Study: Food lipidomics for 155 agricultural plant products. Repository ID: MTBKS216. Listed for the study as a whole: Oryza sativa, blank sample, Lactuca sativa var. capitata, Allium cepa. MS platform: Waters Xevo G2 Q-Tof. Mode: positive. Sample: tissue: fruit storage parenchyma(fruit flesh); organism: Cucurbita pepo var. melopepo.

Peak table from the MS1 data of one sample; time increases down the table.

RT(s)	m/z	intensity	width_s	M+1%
728	111.092	4.5e2	2	-
728	901.794	4.5e2	3	-
729	114.093	1.1e3	4	-
729	692.513	6.9e2	4	-
729	477.363	5.6e2	6	-
729	517.288	1.5e3	2	-
729	151.096	9.1e2	5	-
729	195.124	6.1e2	10	-
730	690.500	1.4e3	16	41
730	338.345	8.3e2	3	-
730	820.710	5.9e2	2	-
730	782.708	7.2e2	2	-
730	139.121	5.7e2	2	-
730	156.110	4.6e2	2	-
730	193.145	1.0e3	7	-
730	824.761	9.8e2	3	-
730	102.094	6.3e2	3	-
730	849.765	6.1e2	4	-
730	179.068	5.6e2	2	-
730	450.358	5.1e2	2	-
730	518.297	4.9e2	3	-
730	139.050	9.3e2	2	-
730	808.728	8.2e2	2	75
731	851.778	8.1e2	2	-
731	199.175	6.9e2	2	-
731	163.130	5.8e2	3	-
731	693.453	5.6e2	2	-
731	193.142	6.5e2	2	-
731	139.047	9.9e2	10	-
731	834.751	8.8e2	2	-
731	267.150	7.4e2	2	-
731	837.775	7.1e2	2	-
732	519.293	1.5e3	3	30
732	794.719	1.1e3	11	-
732	485.420	6.5e2	2	-
732	130.158	4.6e2	2	-
732	102.091	8.3e2	2	-
732	862.771	6.8e2	1	-
732	293.183	5.0e2	1	-
732	111.094	4.6e2	2	-
732	177.056	7.3e2	1	-
732	478.360	5.8e2	2	-
732	309.229	5.7e2	6	32
732	311.164	5.2e2	3	-
733	850.785	8.9e2	5	-
733	207.159	5.2e2	13	-
733	267.146	9.9e2	2	-
733	400.341	4.9e2	2	-
733	822.765	8.4e2	2	-
733	309.225	6.8e2	3	-
734	848.761	1.0e3	1	-
734	716.535	9.0e2	3	-
734	312.359	7.4e2	1	-
734	806.722	6.2e2	2	40
734	171.131	5.1e2	5	-
734	420.319	1.5e3	10	-
734	449.334	9.7e2	5	-
734	127.112	5.0e2	2	-
734	151.100	4.6e2	2	-
734	517.291	1.7e3	2	-
734	838.761	8.0e2	3	-
734	688.477	1.1e3	4	-
734	267.142	8.2e2	4	-
734	444.403	7.6e2	1	-
734	712.484	6.0e2	5	-
735	824.756	9.6e2	3	-
735	504.331	6.1e2	2	-
735	134.119	5.8e2	2	-
735	874.783	5.1e2	2	-
735	421.320	4.5e2	5	-
735	780.695	9.5e2	2	-
735	135.101	5.9e2	2	-
735	783.733	5.5e2	8	-
735	229.201	5.3e2	4	-
735	107.070	7.2e2	3	-
735	768.712	6.8e2	2	-
735	179.068	6.3e2	4	-
735	399.344	1.5e3	15	-
735	838.797	7.7e2	2	-
735	207.155	5.5e2	3	-
735	199.172	4.9e2	1	-
735	691.517	4.5e2	6	-
736	850.769	8.6e2	8	-
736	433.329	4.8e2	5	-
736	851.770	8.0e2	3	54
736	444.396	6.1e2	2	-
736	520.300	5.8e2	3	-
736	809.737	5.8e2	3	-
736	340.391	4.9e2	3	-
736	211.164	4.8e2	3	-
736	279.159	1.8e3	14	-
736	824.772	6.5e2	2	-
736	904.832	6.1e2	3	-
737	428.382	8.7e2	1	-
737	688.503	8.1e2	2	-
737	900.799	5.4e2	6	-
737	477.363	5.2e2	3	-
737	167.032	4.9e2	4	-
737	338.340	1.2e3	6	-
737	796.726	1.2e3	5	-
737	838.753	7.6e2	2	-
737	293.187	6.2e2	3	-
737	848.764	1.2e3	3	43
737	517.298	1.2e3	6	36
737	171.152	9.4e2	4	-
737	794.733	8.0e2	2	-
737	371.304	6.8e2	3	-
737	838.779	6.4e2	12	-
737	849.755	6.2e2	3	-
737	241.703	5.6e2	5	-
737	834.765	5.1e2	6	-
738	823.761	8.7e2	4	-
738	820.742	6.9e2	5	-
738	689.496	6.7e2	10	-
738	226.180	6.6e2	2	-
738	898.782	1.1e3	2	-
738	872.776	4.7e2	2	-
738	836.762	1.3e3	3	-
738	119.089	6.9e2	6	-
738	781.713	4.9e2	2	-
738	156.116	4.7e2	5	-
738	768.697	6.7e2	1	-
738	712.494	5.7e2	2	-
738	811.750	5.3e2	6	-
739	693.446	5.6e2	6	-
739	309.224	5.2e2	6	-
739	715.437	4.5e2	1	-
739	848.773	9.1e2	2	-
739	371.319	7.7e2	4	-
739	235.182	4.7e2	2	-
739	824.760	7.7e2	2	-
739	400.353	5.2e2	4	-
739	866.805	4.9e2	2	-
739	796.742	1.1e3	6	-
739	794.715	1.0e3	5	-
739	893.812	6.2e2	2	-
739	485.423	5.6e2	3	-
740	102.092	8.0e2	3	-
740	558.503	5.9e2	2	-
740	171.149	1.3e3	14	-
740	808.717	7.3e2	2	-
740	135.103	4.6e2	4	-
740	149.029	9.0e2	3	-
740	836.752	9.0e2	1	-
740	139.049	8.2e2	6	-
741	371.315	1.2e3	5	-
741	293.176	7.2e2	4	-
741	810.741	8.3e2	2	-
741	117.092	1.1e3	3	-
741	850.774	7.7e2	3	-
741	809.749	6.6e2	6	-
741	768.708	4.9e2	5	-
741	356.273	4.8e2	1	-
742	420.316	1.3e3	2	-
742	413.262	1.0e3	1	-
742	863.785	6.2e2	2	75
742	688.458	5.3e2	2	-
742	783.728	4.9e2	3	-
742	517.293	1.7e3	2	-
742	129.100	1.4e3	2	-
742	444.396	9.4e2	1	-
742	820.739	8.4e2	2	-
742	179.071	7.1e2	5	-
742	876.797	6.1e2	3	-
742	111.092	4.8e2	8	-
742	836.774	9.2e2	2	60
742	171.151	8.9e2	3	-
742	795.725	7.3e2	2	-
743	519.295	1.7e3	11	-
743	114.090	1.1e3	3	-
743	267.145	8.0e2	2	-
743	449.322	7.9e2	2	-
743	823.746	6.7e2	8	-
743	518.298	5.6e2	3	-
743	837.748	5.0e2	5	-
743	692.525	5.7e2	3	-
743	193.145	1.2e3	7	-
743	824.759	7.6e2	3	-
743	691.514	6.5e2	2	-
743	877.811	5.6e2	2	-
743	241.706	5.4e2	3	-
743	851.778	5.1e2	4	-
743	834.736	9.2e2	4	36
743	823.766	8.4e2	4	-
743	794.738	7.0e2	5	-
743	312.359	5.5e2	4	-
743	811.767	4.7e2	2	-
744	237.174	9.1e2	2	-
744	444.403	8.9e2	6	-
744	338.339	8.6e2	5	-
744	485.440	8.2e2	3	-
744	824.744	7.7e2	2	-
744	195.120	6.1e2	3	-
744	235.175	5.9e2	1	-
744	399.348	1.6e3	5	-
744	167.037	7.5e2	4	-
744	766.695	4.6e2	3	-
744	850.771	1.0e3	2	-
744	151.093	8.0e2	2	-
744	199.170	6.2e2	2	-
744	849.775	4.7e2	5	-
744	205.086	4.6e2	2	-
745	420.320	1.7e3	8	-
745	171.147	1.1e3	4	-
745	811.744	5.6e2	4	-
745	810.755	1.0e3	2	-
745	690.514	1.5e3	3	-
745	309.234	7.5e2	4	-
745	693.433	7.1e2	1	-
745	754.680	5.1e2	2	-
745	711.481	4.8e2	2	-
745	838.779	4.7e2	4	-
745	517.298	1.3e3	5	-
745	207.159	8.4e2	4	-
746	688.486	1.7e3	9	37
746	399.344	1.4e3	8	-
746	808.736	1.1e3	5	-
746	850.785	1.0e3	2	-
746	872.767	6.1e2	2	-
746	167.035	5.4e2	7	-
746	876.795	4.7e2	3	-
746	171.151	1.4e3	4	-
746	796.733	1.4e3	2	46
746	518.303	7.5e2	1	-
746	691.499	5.8e2	3	-
746	693.450	5.9e2	1	-
746	275.257	5.7e2	2	-
746	400.345	5.5e2	3	-
747	267.146	9.3e2	10	-
747	782.725	7.5e2	7	-
747	837.753	6.7e2	2	-
747	371.324	5.9e2	4	-
747	850.795	4.8e2	2	-
747	226.178	6.3e2	4	-
747	103.112	1.2e3	9	-
747	808.719	1.0e3	2	-
747	101.060	6.4e2	2	-
747	689.469	6.3e2	2	-
747	477.360	5.3e2	2	-
747	849.755	1.1e3	2	-
747	794.724	7.9e2	5	-
747	811.771	7.1e2	1	-
747	156.112	6.0e2	2	-
747	119.090	6.0e2	10	-
747	905.830	5.0e2	2	-
748	766.686	6.6e2	2	-
748	441.306	6.0e2	2	-
748	151.095	8.2e2	4	-
748	846.754	4.6e2	2	-
748	139.049	9.2e2	5	-
748	241.704	6.7e2	2	-
749	517.287	1.2e3	3	-
749	824.765	9.8e2	5	-
749	822.746	9.5e2	3	-
749	848.766	8.6e2	7	-
749	199.177	5.9e2	2	-
749	837.773	5.8e2	4	-
749	712.490	6.0e2	3	-
749	792.699	4.7e2	3	-
749	690.501	1.5e3	5	-
749	900.805	6.0e2	3	-
749	179.071	5.9e2	4	-
749	429.233	5.1e2	2	-
749	117.091	4.5e2	6	-
749	794.715	9.4e2	3	43
749	450.343	5.8e2	6	-
749	693.474	5.2e2	2	-
750	241.199	1.4e3	2	-
750	139.044	1.1e3	2	-
750	875.775	4.6e2	2	-
750	444.409	6.7e2	1	-
750	836.743	4.8e2	2	-
750	420.314	1.6e3	8	-
750	251.187	1.6e3	1	-
750	309.232	6.4e2	3	-
750	519.290	1.5e3	5	-
750	338.340	1.0e3	3	-
750	413.264	8.3e2	3	-
750	797.724	7.4e2	2	-
750	384.348	5.9e2	3	-
750	156.115	5.5e2	3	-
750	716.525	5.4e2	10	-
751	796.742	8.5e2	5	-
751	413.258	7.7e2	4	-
751	449.336	7.0e2	2	-
751	715.428	6.8e2	2	-
751	695.461	6.4e2	3	-
751	237.163	5.0e2	2	-
751	862.782	4.6e2	3	-
751	824.757	8.8e2	2	-
751	241.707	6.2e2	4	-
751	163.134	5.7e2	4	-
751	477.367	4.9e2	6	-
751	689.499	6.4e2	3	-
751	518.293	5.0e2	2	-
751	690.527	1.1e3	2	-
751	156.137	6.1e2	2	-
751	182.190	5.1e2	8	-
751	447.333	4.7e2	2	-
752	519.299	1.7e3	2	-
752	808.732	9.3e2	3	59
752	692.510	4.5e2	3	-
752	241.203	1.5e3	16	-
752	517.299	1.3e3	2	-
752	444.402	9.5e2	2	-
752	414.264	7.2e2	2	-
752	421.322	6.2e2	2	-
752	235.181	4.5e2	4	-
752	226.183	6.0e2	2	-
752	782.711	5.7e2	2	-
752	199.170	5.6e2	3	-
752	518.302	8.7e2	2	-
752	428.377	6.2e2	2	-
753	810.758	1.1e3	1	-
753	850.789	9.6e2	4	-
753	338.344	9.0e2	2	-
753	199.173	5.8e2	4	-
753	864.784	7.6e2	3	-
753	848.771	7.1e2	3	85
753	119.093	6.9e2	3	-
753	416.374	4.9e2	2	-
754	279.158	1.8e3	4	-
754	822.760	9.8e2	2	-
754	836.764	9.1e2	5	-
754	371.320	7.9e2	2	-
754	182.192	5.4e2	5	-
754	872.766	5.4e2	3	-
754	102.089	1.1e3	1	-
754	444.416	6.8e2	1	-
754	768.706	6.3e2	5	-
754	441.295	5.1e2	6	-
754	689.504	5.0e2	2	-
754	198.158	4.6e2	3	-
755	690.501	1.1e3	5	-
755	693.445	6.3e2	2	-
755	111.092	5.3e2	8	-
755	517.291	1.3e3	2	-
755	824.768	8.7e2	3	-
755	794.716	7.8e2	3	-
755	836.738	6.1e2	2	-
755	810.747	1.1e3	4	-
755	450.351	6.9e2	2	-
755	164.955	1.1e3	2	-
755	696.472	5.6e2	2	-
755	327.003	5.0e2	1	-
756	413.273	1.0e3	4	-
756	822.748	8.0e2	5	-
756	712.487	6.1e2	2	-
756	195.126	5.8e2	1	-
756	782.719	5.3e2	4	-
756	876.807	4.7e2	2	-
756	193.145	1.5e3	4	-
756	163.132	1.1e3	2	-
756	690.488	8.3e2	2	-
756	444.403	8.1e2	2	31
756	848.763	6.0e2	1	-
756	689.482	5.9e2	6	-
756	171.152	1.0e3	2	-
756	780.715	6.6e2	3	-
756	107.965	5.8e2	2	-
756	477.366	5.5e2	5	-
756	311.156	4.8e2	3	-
757	177.053	5.8e2	1	-
757	824.780	5.6e2	2	-
757	851.800	4.9e2	4	-
757	820.730	4.5e2	5	-
757	519.291	1.4e3	4	27
757	517.291	1.2e3	4	43
757	449.342	1.1e3	7	-
757	393.299	7.6e2	3	-
757	151.099	6.9e2	3	-
757	811.747	6.0e2	5	-
757	267.148	7.6e2	2	-
757	691.490	6.2e2	3	-
757	695.446	6.1e2	1	-
758	428.384	7.2e2	4	-
758	836.781	6.5e2	3	-
758	135.105	5.6e2	4	-
758	128.109	4.6e2	2	-
758	279.158	1.4e3	3	-
758	241.702	9.1e2	2	-
758	117.092	4.7e2	9	-
758	149.022	1.5e3	4	12
758	179.071	5.2e2	4	-
758	433.330	4.8e2	4	-
759	114.092	1.0e3	11	-
759	690.526	6.2e2	4	-
759	450.355	4.8e2	8	-
759	399.350	1.3e3	2	-
760	690.500	1.0e3	3	-
760	179.067	6.3e2	5	-
760	338.343	6.2e2	6	-
760	428.378	5.8e2	3	-
760	825.770	4.6e2	3	-
760	171.145	1.0e3	2	-
760	237.169	1.0e3	2	-
760	794.728	6.4e2	3	-
760	693.441	6.4e2	4	59
760	151.102	6.1e2	3	-
760	107.068	6.1e2	2	-
